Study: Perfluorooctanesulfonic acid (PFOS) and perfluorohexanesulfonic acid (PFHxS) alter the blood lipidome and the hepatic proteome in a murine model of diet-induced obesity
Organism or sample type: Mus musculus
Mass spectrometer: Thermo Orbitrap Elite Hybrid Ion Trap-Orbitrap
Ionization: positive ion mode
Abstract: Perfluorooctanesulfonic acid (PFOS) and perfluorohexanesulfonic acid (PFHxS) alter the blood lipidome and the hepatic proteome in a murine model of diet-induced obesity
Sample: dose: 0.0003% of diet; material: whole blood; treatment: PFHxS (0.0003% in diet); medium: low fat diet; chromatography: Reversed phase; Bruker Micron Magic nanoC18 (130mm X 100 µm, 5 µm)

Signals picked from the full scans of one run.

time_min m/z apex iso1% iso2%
41.72 354.763 2.2e3 - -
41.72 355.581 2.1e3 - -
41.72 355.412 1.9e3 - -
41.72 354.569 1.8e3 - -
41.72 355.376 1.7e3 - -
41.72 876.179 1.5e3 - -
41.72 355.592 1.5e3 - -
41.72 801.160 1.4e3 - -
41.72 802.161 1.4e3 - -
41.72 713.109 1.3e3 - -
41.72 910.236 1.2e3 - -
41.72 523.115 1.2e3 - -
41.72 405.961 9.7e2 - -
41.72 383.065 8.6e2 - -
41.76 639.628 1.4e4 47 -
41.76 369.351 1.3e4 29 -
41.76 551.018 9.2e3 42 16
41.76 637.126 8.2e3 - -
41.76 595.583 3.8e3 40 -
41.76 521.117 3.7e3 - -
41.76 507.083 3.6e3 - -
41.76 565.565 3.5e3 59 -
41.76 383.331 3.4e3 - -
41.76 397.117 3.1e3 - -
41.76 1076.303 3.1e3 - -
41.76 593.596 2.8e3 - -
41.76 404.979 2.7e3 - -
41.76 457.083 2.7e3 - -
41.76 355.435 2.6e3 - -
41.76 355.499 2.6e3 - -
41.76 536.966 2.6e3 - -
41.76 355.532 2.6e3 - -
41.76 713.090 2.5e3 - -
41.76 634.648 2.3e3 - -
41.76 355.393 2.3e3 - -
41.76 439.203 2.2e3 - -
41.76 354.703 2.1e3 - -
41.76 610.986 2.1e3 - -
41.76 355.515 1.9e3 - -
41.76 478.997 1.8e3 - -
41.76 354.752 1.8e3 - -
41.76 370.122 1.8e3 - -
41.76 354.558 1.6e3 - -
41.76 579.534 1.4e3 - -
41.76 471.097 1.3e3 - -
41.76 551.328 1.2e3 - -
41.76 535.005 1.0e3 - -
41.76 712.127 1.0e3 - -
41.82 411.173 4.3e3 - -
41.82 354.543 3.0e3 - -
41.82 354.586 2.0e3 - -
41.82 354.768 1.7e3 - -
41.82 354.535 1.7e3 - -
41.82 411.133 1.5e3 - -
41.82 355.587 1.4e3 - -
41.82 399.326 1.3e3 - -
41.82 757.026 1.3e3 - -
41.82 1062.497 1.2e3 - -
41.82 369.336 1.1e3 - -
41.82 1099.235 1.0e3 - -
41.82 632.633 1.0e3 - -
41.82 476.040 9.9e2 - -
41.82 577.089 9.5e2 - -
41.86 1224.341 9.3e2 - -
41.94 628.193 1.4e4 51 37
41.94 399.308 4.4e3 - -
42.01 359.069 2.1e4 - -
42.01 355.340 3.5e3 46 -
42.01 354.611 3.4e3 - -
42.01 354.645 3.3e3 - -
42.01 354.714 2.9e3 - -
42.01 427.924 2.9e3 - -
42.01 354.773 2.8e3 - -
42.01 354.577 2.8e3 - -
42.01 355.493 2.7e3 - -
42.01 354.799 2.6e3 - -
42.01 355.468 2.6e3 - -
42.01 355.567 2.6e3 - -
42.01 354.600 2.6e3 - -
42.01 355.325 2.5e3 - -
42.01 453.219 2.3e3 - -
42.01 355.414 2.2e3 - -
42.01 354.739 2.2e3 - -
42.01 355.549 1.7e3 - -
42.01 354.692 1.6e3 - -
42.01 384.987 1.6e3 - -
42.01 354.516 1.4e3 - -
42.01 354.338 1.4e3 - -
42.01 487.360 1.4e3 - -
42.01 355.738 1.3e3 - -
42.08 389.112 5.7e3 - -
42.08 354.582 2.3e3 - -
42.14 354.192 7.6e3 43 -
42.14 355.333 3.1e3 36 -
42.18 367.992 1.9e4 19 14
42.18 1189.304 1.8e4 47 22
42.18 799.181 1.3e4 67 44
42.18 417.040 1.1e4 - -
42.18 651.143 9.9e3 51 41
42.18 369.122 8.1e3 - -
42.18 638.092 7.8e3 - -
42.18 403.981 7.3e3 - -
42.18 667.175 7.1e3 67 36
42.18 725.163 7.0e3 44 20
42.18 382.045 5.9e3 23 -
42.18 697.058 5.3e3 - -
42.18 873.200 5.0e3 67 67
42.18 1263.324 4.2e3 - -
42.18 362.023 4.2e3 - -
42.18 1025.236 4.1e3 34 -
42.18 1334.346 4.0e3 73 -
42.18 581.101 3.3e3 48 -
42.18 355.403 3.0e3 - -
42.18 354.740 3.0e3 - -
42.18 949.220 2.8e3 - -
42.18 1333.345 2.6e3 - -
42.18 355.606 2.3e3 - -
42.18 354.564 2.3e3 - -
42.18 354.708 2.3e3 - -
42.18 619.097 2.2e3 - -
42.18 626.037 2.2e3 - -
42.18 1097.258 2.1e3 - -
42.18 771.077 2.1e3 - -
42.18 355.451 2.0e3 - -
42.18 354.605 1.9e3 - -
42.18 1337.344 1.9e3 - -
42.18 367.376 1.8e3 - -
42.18 414.057 1.8e3 - -
42.18 355.393 1.8e3 - -
42.18 355.351 1.7e3 - -
42.18 354.749 1.7e3 - -
42.18 1045.263 1.7e3 - -
42.18 354.646 1.7e3 - -
42.18 969.246 1.6e3 - -
42.18 355.553 1.6e3 - -
42.18 442.011 1.5e3 - -
42.18 984.255 1.5e3 - -
42.18 354.793 1.5e3 - -
42.18 1169.276 1.5e3 103 -
42.18 1057.295 1.4e3 - -
42.18 764.196 1.4e3 - -
42.18 784.583 1.4e3 - -
42.18 386.969 1.3e3 - -
42.18 704.210 1.3e3 - -
42.18 681.154 1.2e3 - -
42.18 391.109 1.2e3 - -
42.18 354.530 1.1e3 - -
42.18 927.267 1.0e3 - -
42.26 580.104 5.0e3 - -
42.26 355.540 3.2e3 - -
42.26 354.686 3.2e3 - -
42.26 354.639 3.0e3 - -
42.26 355.546 2.7e3 - -
42.26 728.142 2.6e3 - -
42.26 683.006 2.6e3 - -
42.26 783.185 2.6e3 - -
42.26 355.422 2.6e3 - -
42.26 355.358 2.5e3 - -
42.26 529.138 2.4e3 - -
42.26 354.592 2.3e3 - -
42.26 354.780 2.2e3 - -
42.26 355.487 2.1e3 - -
42.26 567.068 2.0e3 - -
42.26 354.715 2.0e3 - -
42.26 467.102 1.9e3 - -
42.26 355.636 1.8e3 - -
42.26 471.077 1.8e3 - -
42.26 355.400 1.7e3 - -
42.26 354.519 1.7e3 - -
42.26 355.591 1.7e3 - -
42.26 641.634 1.5e3 - -
42.26 715.089 1.3e3 - -
42.26 356.551 1.1e3 - -
42.26 798.215 1.1e3 - -
42.26 356.598 1.1e3 - -
42.26 787.145 1.0e3 - -
42.29 355.525 2.1e3 - -
42.32 485.112 5.0e3 - -
42.37 355.470 2.3e3 45 -
42.37 545.078 1.7e3 - -
42.37 786.145 1.3e3 - -
42.39 415.321 9.2e2 - -
42.39 356.442 6.4e2 - -
42.41 354.725 2.8e3 - -
42.41 385.236 2.1e3 - -
42.41 354.824 1.5e3 - -
42.41 784.185 1.0e3 - -
42.41 428.740 9.4e2 - -
42.41 641.069 9.1e2 - -
42.41 411.133 6.5e2 - -
42.43 470.081 1.9e3 - -
42.43 620.097 1.1e3 - -
42.47 354.545 2.1e3 - -
42.47 523.132 1.1e3 - -
42.47 457.350 1.0e3 - -
42.47 637.126 7.4e2 - -
42.47 356.600 6.2e2 - -
42.49 355.570 1.1e3 - -
42.49 427.304 8.7e2 - -
42.52 355.368 2.4e3 - -
